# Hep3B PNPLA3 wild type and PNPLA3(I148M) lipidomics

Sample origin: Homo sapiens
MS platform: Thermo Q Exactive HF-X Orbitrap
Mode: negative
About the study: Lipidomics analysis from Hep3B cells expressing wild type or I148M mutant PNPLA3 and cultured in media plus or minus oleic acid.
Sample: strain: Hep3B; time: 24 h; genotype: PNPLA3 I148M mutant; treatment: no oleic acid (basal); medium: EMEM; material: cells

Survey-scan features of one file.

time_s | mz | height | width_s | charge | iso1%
1369 | 249.0358 | 5.8e4 | 5 | - | -
1369 | 782.8315 | 3.6e4 | 29 | - | -
1371 | 570.5175 | 3.6e4 | 29 | - | -
1375 | 482.3356 | 3.7e4 | 76 | - | -
1376 | 625.5779 | 3.5e4 | 40 | - | -
1376 | 831.6468 | 3.4e4 | 20 | - | -
1377 | 297.0590 | 3.6e4 | 40 | - | -
1378 | 249.0338 | 7.0e4 | 18 | - | -
1378 | 668.6263 | 5.6e4 | 76 | - | -
1378 | 289.2006 | 3.4e4 | 13 | - | -
1383 | 271.1915 | 3.7e4 | 33 | - | -
1384 | 769.5701 | 1.1e5 | 51 | - | -
1384 | 1030.8747 | 3.7e4 | 17 | - | -
1385 | 778.6372 | 5.6e4 | 32 | - | -
1386 | 235.9305 | 3.5e4 | 13 | - | -
1387 | 248.8857 | 4.7e4 | 9 | - | -
1388 | 1095.8524 | 1.0e5 | 32 | - | -
1389 | 685.5882 | 6.0e4 | 150 | - | -
1389 | 1079.8575 | 4.7e4 | 29 | - | -
1392 | 599.5076 | 4.0e4 | 24 | - | -
1393 | 781.6076 | 4.8e4 | 20 | - | -
1395 | 825.6322 | 3.9e4 | 41 | - | -
1396 | 471.4040 | 6.4e4 | 111 | - | -
1396 | 742.9222 | 4.5e4 | 56 | - | -
1396 | 658.4771 | 3.6e4 | 12 | - | -
1398 | 775.7909 | 4.2e4 | 24 | - | -
1399 | 726.6449 | 3.0e5 | 193 | - | -
1399 | 513.4518 | 1.2e5 | 155 | - | -
1399 | 214.3777 | 8.0e4 | 31 | - | -
1399 | 597.5462 | 4.9e4 | 50 | - | -
1399 | 743.5952 | 1.8e5 | 188 | - | -
1399 | 457.3882 | 8.6e4 | 142 | - | -
1399 | 376.9035 | 3.6e4 | 18 | - | -
1400 | 249.0314 | 8.3e4 | 7 | - | -
1400 | 456.4135 | 4.2e4 | 20 | - | -
1400 | 248.9797 | 3.6e4 | 28 | - | -
1401 | 440.4188 | 9.9e4 | 29 | - | -
1401 | 241.9960 | 8.7e4 | 24 | - | -
1401 | 242.9944 | 4.7e4 | 8 | - | -
1401 | 497.4579 | 4.4e4 | 15 | - | -
1401 | 789.8069 | 4.1e4 | 35 | - | -
1401 | 553.5019 | 4.1e4 | 117 | - | -
1401 | 507.4785 | 3.7e4 | 10 | - | -
1401 | 608.6070 | 3.7e4 | 151 | - | -
1402 | 701.5840 | 3.2e5 | 192 | 1 | 55
1402 | 757.6463 | 9.0e4 | 148 | 1 | 55
1402 | 383.3531 | 7.4e4 | 22 | - | -
1402 | 498.1530 | 7.1e4 | 13 | - | -
1402 | 646.8566 | 6.1e4 | 27 | - | -
1402 | 761.7758 | 3.6e4 | 7 | - | -
1402 | 441.3948 | 3.5e4 | 27 | - | -
1402 | 808.8343 | 3.4e4 | 14 | - | -
1403 | 709.6462 | 2.7e5 | 192 | 1 | 50
1403 | 248.8889 | 8.1e4 | 16 | - | -
1403 | 582.5305 | 6.5e4 | 40 | - | -
1403 | 686.5916 | 3.5e4 | 57 | - | -
1404 | 667.6251 | 1.0e5 | 155 | - | -
1404 | 249.0341 | 5.9e4 | 28 | - | -
1404 | 513.4334 | 5.3e4 | 140 | - | -
1405 | 500.4386 | 1.4e5 | 158 | - | -
1405 | 481.3322 | 9.0e4 | 186 | - | -
1405 | 732.6249 | 5.9e4 | 103 | - | -
1405 | 615.5028 | 4.1e4 | 27 | - | -
1406 | 711.6537 | 4.4e4 | 17 | - | -
1408 | 260.0356 | 3.4e4 | 19 | - | -
1409 | 1017.8369 | 5.5e4 | 114 | - | -
1409 | 570.5180 | 3.8e4 | 75 | - | -
1409 | 678.5458 | 3.4e4 | 10 | - | -
1410 | 831.6476 | 4.0e4 | 33 | - | -
1410 | 627.5390 | 3.8e4 | 46 | - | -
1410 | 782.8313 | 3.5e4 | 44 | - | -
1412 | 569.5148 | 7.3e4 | 155 | - | -
1412 | 471.3870 | 4.3e4 | 194 | - | -
1413 | 795.6344 | 4.5e4 | 37 | - | -
1414 | 541.4845 | 9.4e4 | 156 | - | -
1414 | 728.6029 | 6.8e4 | 77 | - | -
1414 | 297.1620 | 4.1e4 | 174 | - | -
1414 | 458.3912 | 3.5e4 | 31 | - | -
1415 | 724.6891 | 4.0e4 | 82 | - | -
1416 | 581.5275 | 1.4e5 | 193 | - | -
1416 | 1029.8721 | 1.0e5 | 193 | - | -
1416 | 1018.8400 | 3.4e4 | 50 | - | -
1417 | 639.5939 | 1.4e5 | 155 | 1 | 50
1417 | 714.8441 | 4.6e4 | 34 | - | -
1417 | 229.1078 | 3.5e4 | 16 | - | -
1418 | 485.4197 | 1.2e5 | 155 | - | -
1419 | 612.5649 | 9.3e4 | 156 | - | -
1419 | 248.9450 | 6.5e4 | 20 | - | -
1419 | 803.8223 | 4.2e4 | 10 | - | -
1422 | 649.5116 | 6.3e4 | 130 | - | -
1422 | 625.5777 | 4.1e4 | 36 | - | -
1423 | 761.6043 | 5.7e4 | 178 | - | -
1425 | 804.5764 | 3.5e4 | 73 | - | -
1427 | 659.4536 | 4.2e4 | 76 | - | -
1427 | 699.6027 | 3.6e4 | 31 | - | -
1428 | 214.3766 | 7.0e4 | 24 | - | -
1431 | 695.6554 | 7.5e4 | 150 | - | -
1434 | 355.3217 | 4.0e4 | 48 | - | -
1434 | 781.6076 | 5.9e4 | 89 | - | -
1435 | 816.6070 | 3.7e4 | 115 | - | -
1436 | 727.6002 | 1.2e5 | 153 | - | -
1436 | 741.5695 | 3.9e4 | 31 | - | -
1436 | 699.6013 | 3.7e4 | 10 | - | -
1437 | 637.5899 | 5.4e4 | 112 | - | -
1437 | 249.0299 | 5.3e4 | 33 | - | -
1438 | 611.5624 | 1.9e5 | 155 | - | -
1440 | 770.9604 | 3.4e4 | 54 | - | -
1441 | 214.3801 | 7.3e4 | 11 | - | -
1441 | 295.9511 | 4.2e4 | 27 | - | -
1442 | 782.6105 | 3.6e4 | 57 | - | -
1443 | 556.5018 | 1.6e5 | 156 | - | -
1443 | 610.5614 | 7.0e4 | 161 | - | -
1443 | 650.5139 | 3.5e4 | 43 | - | -
1444 | 469.4260 | 3.8e4 | 31 | - | -
1445 | 486.4227 | 4.4e4 | 155 | - | -
1445 | 713.6202 | 1.9e5 | 154 | 1 | 53
1445 | 696.6576 | 5.3e4 | 29 | - | -
1445 | 1008.9004 | 4.0e4 | 71 | - | -
1446 | 242.1759 | 6.0e4 | 121 | - | -
1446 | 585.5347 | 3.7e4 | 9 | - | -
1446 | 482.3356 | 3.7e4 | 41 | - | -
1447 | 1141.8421 | 3.9e4 | 39 | - | -
1449 | 715.6127 | 1.2e5 | 97 | - | -
1449 | 770.5739 | 7.6e4 | 84 | - | -
1449 | 1030.8748 | 3.8e4 | 25 | - | -
1450 | 650.6542 | 3.5e4 | 15 | - | -
1451 | 763.6042 | 1.3e5 | 98 | - | -
1451 | 688.9570 | 4.6e4 | 18 | - | -
1451 | 693.6524 | 3.5e4 | 11 | - | -
1452 | 804.5755 | 3.8e4 | 15 | - | -
1452 | 1142.8452 | 3.5e4 | 13 | - | -
1453 | 840.6214 | 6.0e4 | 125 | - | -
1454 | 215.0044 | 3.7e4 | 26 | - | -
1456 | 795.5877 | 5.8e4 | 57 | - | -
1457 | 733.7447 | 3.4e4 | 15 | - | -
1458 | 735.5817 | 3.0e5 | 155 | - | -
1458 | 703.5904 | 5.0e4 | 60 | - | -
1459 | 248.8884 | 5.8e4 | 27 | - | -
1459 | 774.6437 | 4.0e4 | 34 | - | -
1460 | 583.5307 | 2.8e5 | 157 | 1 | 46
1461 | 529.4716 | 6.8e4 | 9 | - | -
1461 | 317.9510 | 3.6e4 | 37 | - | -
1461 | 808.8342 | 3.4e4 | 8 | - | -
1462 | 462.3225 | 7.7e4 | 157 | - | -
1462 | 248.9450 | 6.7e4 | 58 | - | -
1462 | 751.7166 | 4.4e4 | 95 | 1 | 71
1463 | 249.0318 | 6.1e4 | 12 | - | -
1463 | 348.9539 | 4.8e4 | 23 | - | -
1463 | 740.8472 | 4.4e4 | 89 | - | -
1463 | 248.8846 | 3.9e4 | 6 | - | -
1464 | 1012.8742 | 8.4e4 | 120 | - | -
1464 | 742.6321 | 6.2e4 | 97 | - | -
1464 | 815.5625 | 5.0e4 | 98 | - | -
1464 | 621.4750 | 4.7e4 | 40 | - | -
1464 | 615.5023 | 4.7e4 | 26 | - | -
1464 | 796.5911 | 4.1e4 | 55 | - | -
1464 | 714.8439 | 3.7e4 | 36 | - | -
1464 | 210.9159 | 3.5e4 | 76 | - | -
1465 | 599.5075 | 3.9e4 | 71 | - | -
1466 | 845.5970 | 6.2e4 | 40 | - | -
1466 | 1097.8595 | 4.8e4 | 37 | - | -
1466 | 653.6078 | 4.8e4 | 15 | - | -
1466 | 557.5029 | 4.1e4 | 13 | - | -
1467 | 685.5056 | 6.1e4 | 73 | - | -
1467 | 716.6162 | 5.5e4 | 36 | - | -
1467 | 678.5470 | 4.1e4 | 37 | - | -
1469 | 811.5820 | 9.6e4 | 83 | - | -
1469 | 248.8871 | 4.4e4 | 32 | - | -
1470 | 1096.8563 | 1.0e5 | 62 | - | -
1470 | 213.9105 | 6.7e4 | 67 | - | -
1470 | 823.6229 | 4.1e4 | 17 | - | -
1470 | 297.0590 | 3.5e4 | 46 | - | -
1471 | 815.6040 | 1.6e5 | 97 | - | -
1471 | 658.4778 | 4.0e4 | 82 | - | -
1471 | 1044.8564 | 3.7e4 | 88 | - | -
1471 | 625.5777 | 3.6e4 | 25 | - | -
1473 | 214.3804 | 6.0e4 | 7 | - | -
1473 | 1095.8528 | 1.2e5 | 87 | - | -
1473 | 721.5865 | 5.9e4 | 41 | - | -
1473 | 285.2070 | 4.6e4 | 10 | - | -
1473 | 242.9943 | 4.3e4 | 15 | - | -
1473 | 688.9569 | 4.3e4 | 27 | - | -
1473 | 1018.8395 | 3.7e4 | 35 | - | -
1473 | 300.9196 | 3.6e4 | 47 | - | -
1474 | 717.6112 | 4.2e4 | 52 | - | -
1474 | 699.6088 | 4.2e4 | 7 | - | -
1475 | 744.5986 | 9.7e4 | 191 | - | -
1475 | 778.6372 | 6.3e4 | 41 | - | -
1475 | 514.4543 | 5.4e4 | 147 | - | -
1475 | 299.9796 | 4.0e4 | 15 | - | -
1475 | 239.1286 | 3.5e4 | 56 | - | -
1476 | 769.5701 | 1.5e5 | 97 | - | -
1476 | 727.6480 | 8.5e4 | 156 | - | -
1476 | 841.6269 | 4.3e4 | 37 | - | -
1476 | 249.0306 | 4.3e4 | 32 | - | -
1476 | 1142.8454 | 3.7e4 | 23 | - | -
1477 | 782.6107 | 3.7e4 | 19 | - | -
1477 | 585.5347 | 3.4e4 | 29 | - | -
1478 | 743.6322 | 4.2e4 | 142 | - | -
1479 | 794.6325 | 1.8e5 | 97 | - | -
1479 | 657.4745 | 7.9e4 | 87 | - | -
1479 | 569.4944 | 4.0e4 | 14 | - | -
1479 | 774.6443 | 3.7e4 | 23 | - | -
1480 | 839.6184 | 1.0e5 | 96 | - | -
1481 | 1080.8607 | 3.6e4 | 33 | - | -
1481 | 230.9858 | 3.4e4 | 38 | - | -
1481 | 825.6324 | 4.2e4 | 66 | - | -
1481 | 705.7130 | 3.7e4 | 60 | - | -
1481 | 831.6471 | 3.6e4 | 37 | - | -
1482 | 227.9815 | 5.4e4 | 98 | - | -
1482 | 1007.8972 | 5.2e4 | 28 | - | -
1482 | 390.8699 | 3.9e4 | 4 | - | -
1484 | 214.3800 | 6.5e4 | 16 | - | -
1485 | 748.6188 | 8.5e4 | 54 | - | -
1486 | 571.4761 | 4.4e4 | 135 | - | -
1487 | 762.6008 | 2.4e5 | 153 | - | -
1487 | 736.5851 | 1.7e5 | 155 | - | -
1487 | 777.6337 | 1.2e5 | 97 | - | -
1487 | 410.9515 | 3.4e4 | 22 | - | -
1488 | 677.5434 | 6.3e4 | 36 | - | -
1488 | 629.4429 | 5.6e4 | 18 | - | -
1488 | 713.5371 | 4.0e4 | 28 | - | -
1488 | 469.9131 | 3.7e4 | 37 | - | -
1488 | 273.9804 | 3.6e4 | 37 | - | -
1488 | 741.5695 | 4.2e4 | 24 | - | -
1489 | 793.6290 | 2.9e5 | 99 | - | -
1489 | 1079.8575 | 4.5e4 | 44 | - | -
1489 | 229.9054 | 4.1e4 | 14 | - | -
1490 | 525.4705 | 4.7e4 | 227 | - | -
1490 | 711.6535 | 3.7e4 | 33 | - | -
1491 | 719.5865 | 1.3e5 | 155 | - | -
1491 | 812.5852 | 6.4e4 | 99 | - | -
1492 | 860.5903 | 2.4e5 | 98 | - | -
1492 | 737.5802 | 1.4e5 | 154 | 1 | 47
1492 | 764.6079 | 5.1e4 | 61 | - | -
1494 | 723.6858 | 5.4e4 | 55 | - | -
1494 | 693.6525 | 3.7e4 | 14 | - | -
1495 | 1013.8779 | 3.9e4 | 30 | - | -
1495 | 1019.8379 | 3.5e4 | 16 | - | -
1496 | 248.8901 | 4.2e4 | 28 | - | -
1497 | 714.8437 | 4.0e4 | 29 | - | -
1498 | 861.5919 | 9.4e4 | 97 | - | -
1498 | 720.5898 | 7.5e4 | 39 | - | -
1498 | 214.3757 | 6.6e4 | 10 | - | -
1498 | 825.6332 | 4.4e4 | 11 | - | -
1499 | 229.9369 | 5.2e4 | 12 | - | -
1499 | 1141.8429 | 3.8e4 | 40 | 1 | 99
1500 | 843.5924 | 2.5e5 | 41 | 1 | 61
1501 | 236.9299 | 3.1e5 | 7 | - | -
1501 | 233.9302 | 2.7e5 | 8 | - | -
1501 | 204.9399 | 2.3e5 | 10 | - | -
1501 | 230.9313 | 1.7e5 | 8 | - | -
1501 | 232.9299 | 1.5e5 | 10 | 1 | 11
1501 | 203.9405 | 1.1e5 | 6 | - | -
1501 | 206.9420 | 1.0e5 | 5 | - | -
1501 | 860.8473 | 6.4e4 | 6 | - | -
1501 | 201.9403 | 3.5e4 | 7 | - | -
1502 | 604.8716 | 2.2e5 | 5 | - | -
1502 | 234.9290 | 2.1e5 | 5 | - | -
1502 | 724.8730 | 1.9e5 | 4 | - | -
1502 | 202.9390 | 1.5e5 | 9 | - | -
1502 | 672.8595 | 1.5e5 | 5 | - | -
1502 | 740.8472 | 1.4e5 | 5 | - | -
1502 | 792.8602 | 1.2e5 | 4 | - | -
1502 | 718.8543 | 9.0e4 | 5 | - | -
1502 | 808.8338 | 7.1e4 | 5 | - | -
1502 | 702.8782 | 5.8e4 | 5 | - | -
1502 | 786.8419 | 5.5e4 | 4 | - | -
1502 | 390.8702 | 5.1e4 | 11 | - | -
1502 | 876.8219 | 4.7e4 | 5 | - | -
1502 | 260.0356 | 4.0e4 | 12 | - | -
1502 | 770.8660 | 4.0e4 | 5 | - | -
1502 | 756.8204 | 3.8e4 | 4 | - | -
1502 | 507.8757 | 3.5e4 | 6 | - | -
1503 | 468.8964 | 3.1e5 | 5 | - | -
1503 | 202.9284 | 3.1e5 | 9 | - | -
1503 | 446.9053 | 3.1e5 | 5 | - | -
1503 | 536.8840 | 2.7e5 | 5 | - | -
1503 | 430.9280 | 2.6e5 | 5 | 1 | 22
1503 | 514.8926 | 2.5e5 | 5 | 1 | 11
1503 | 582.8798 | 1.9e5 | 5 | - | -
1503 | 498.9157 | 1.5e5 | 5 | 1 | 20
1503 | 367.9063 | 1.5e5 | 8 | 1 | 14
1503 | 650.8671 | 1.3e5 | 5 | - | -
1503 | 566.9032 | 1.2e5 | 5 | 1 | 28
1503 | 634.8912 | 9.7e4 | 5 | - | -
1503 | 530.8668 | 8.6e4 | 5 | - | -
1503 | 435.8935 | 8.2e4 | 7 | - | -
1503 | 598.8540 | 8.1e4 | 5 | - | -
1503 | 462.8794 | 8.1e4 | 5 | - | -
1503 | 416.8832 | 6.3e4 | 4 | - | -
1503 | 371.9009 | 5.9e4 | 6 | - | -
1503 | 666.8421 | 5.1e4 | 5 | - | -
1503 | 688.8337 | 4.7e4 | 4 | - | -
1503 | 439.8882 | 4.6e4 | 5 | - | -
1503 | 734.8305 | 4.6e4 | 5 | - | -
1503 | 464.8778 | 4.5e4 | 3 | - | -
1503 | 552.8576 | 4.4e4 | 3 | - | -
1503 | 692.8546 | 4.4e4 | 5 | - | -
1503 | 620.8451 | 4.4e4 | 4 | - | -
1503 | 556.8797 | 3.9e4 | 5 | - | -
1503 | 300.9197 | 3.8e4 | 9 | - | -
1503 | 254.9166 | 3.7e4 | 5 | - | -
1503 | 540.9042 | 3.7e4 | 8 | - | -
1503 | 475.8863 | 3.6e4 | 5 | - | -
1504 | 288.1398 | 1.3e5 | 9 | - | -
1504 | 394.8919 | 1.0e5 | 5 | - | -
1504 | 362.8754 | 8.6e4 | 8 | 1 | 26
1504 | 260.9162 | 7.5e4 | 7 | - | -
1504 | 326.9045 | 7.5e4 | 5 | - | -
1504 | 328.9035 | 7.0e4 | 6 | - | -
1504 | 404.9294 | 7.0e4 | 5 | - | -
1504 | 268.9541 | 7.0e4 | 5 | - | -
1504 | 336.9414 | 6.5e4 | 5 | - | -
1504 | 492.8985 | 6.4e4 | 7 | - | -
1504 | 396.8907 | 6.0e4 | 5 | - | -
1504 | 216.9806 | 5.8e4 | 9 | - | -
1504 | 303.9133 | 5.5e4 | 9 | - | -
1504 | 340.9461 | 5.5e4 | 4 | - | -
1504 | 408.9334 | 5.4e4 | 5 | - | -
1504 | 274.0878 | 4.9e4 | 15 | - | -
1504 | 472.9163 | 4.5e4 | 5 | - | -
1504 | 788.5452 | 4.2e4 | 16 | 1 | 49
1504 | 257.9189 | 3.9e4 | 5 | - | -
1504 | 258.9172 | 3.6e4 | 7 | - | -
1504 | 506.9814 | 3.4e4 | 21 | - | -
1505 | 288.9365 | 2.6e5 | 11 | 1 | 14
1505 | 272.9590 | 1.4e5 | 5 | 1 | 26
1505 | 356.9238 | 1.1e5 | 6 | 1 | 15
1505 | 424.9113 | 8.1e4 | 6 | 1 | 28
1505 | 560.8855 | 5.4e4 | 6 | - | -
1505 | 245.9834 | 4.1e4 | 15 | - | -
1505 | 203.9283 | 3.9e4 | 9 | - | -
1505 | 262.9117 | 3.7e4 | 6 | - | -
1505 | 246.9594 | 3.5e4 | 4 | - | -
1507 | 776.5451 | 8.0e4 | 8 | - | -
1507 | 673.4812 | 4.4e4 | 18 | - | -
1508 | 220.8771 | 2.1e5 | 14 | - | -
1508 | 219.8782 | 1.9e5 | 14 | - | -
1508 | 216.8792 | 1.9e5 | 13 | - | -
1508 | 218.8775 | 1.3e5 | 13 | - | -
1508 | 221.8784 | 1.2e5 | 15 | - | -
1508 | 508.8758 | 4.8e4 | 28 | - | -
1508 | 576.8632 | 3.6e4 | 10 | - | -
1508 | 222.8778 | 3.2e5 | 15 | - | -
1508 | 224.8799 | 1.4e5 | 13 | - | -
1509 | 440.8886 | 6.5e4 | 27 | - | -
1509 | 217.1120 | 6.0e4 | 21 | - | -
1510 | 258.8715 | 3.8e4 | 9 | - | -
1510 | 235.0847 | 3.6e4 | 19 | - | -
1511 | 203.0596 | 1.9e5 | 21 | 1 | 8
1511 | 372.9013 | 1.1e5 | 22 | - | -
1511 | 214.8789 | 8.0e4 | 17 | - | -
1511 | 256.8738 | 5.6e4 | 9 | - | -
1513 | 232.7636 | 1.9e5 | 15 | - | -
1513 | 230.7660 | 1.0e5 | 13 | - | -
1513 | 434.8717 | 7.4e4 | 17 | - | -
1513 | 502.8593 | 5.4e4 | 19 | 1 | 11
1513 | 236.7586 | 4.3e4 | 17 | - | -
1513 | 234.7611 | 1.2e5 | 13 | - | -
1514 | 322.8866 | 7.6e4 | 18 | - | -
1515 | 570.8466 | 5.0e4 | 23 | - | -
1520 | 242.9942 | 7.3e4 | 71 | - | -
1522 | 352.8535 | 2.8e5 | 5 | - | -
1524 | 232.9308 | 2.8e5 | 4 | 1 | 10
1524 | 390.8705 | 1.8e5 | 4 | - | -
1524 | 299.9189 | 1.7e5 | 4 | - | -
1524 | 229.9368 | 9.8e4 | 5 | - | -
1524 | 229.9155 | 9.4e4 | 5 | - | -
1524 | 361.8898 | 8.7e4 | 5 | - | -
1524 | 214.3789 | 8.1e4 | 5 | - | -
1524 | 256.9549 | 6.4e4 | 24 | - | -
1524 | 285.9085 | 5.5e4 | 4 | - | -
1524 | 225.8969 | 5.3e4 | 6 | - | -
1524 | 230.9555 | 5.2e4 | 19 | - | -
1524 | 486.0030 | 5.0e4 | 72 | - | -
1524 | 248.8491 | 4.8e4 | 4 | - | -
1524 | 212.8948 | 4.7e4 | 33 | - | -
1524 | 203.9361 | 4.1e4 | 5 | - | -
1524 | 319.8894 | 4.0e4 | 6 | - | -
1524 | 288.9002 | 3.6e4 | 4 | - | -
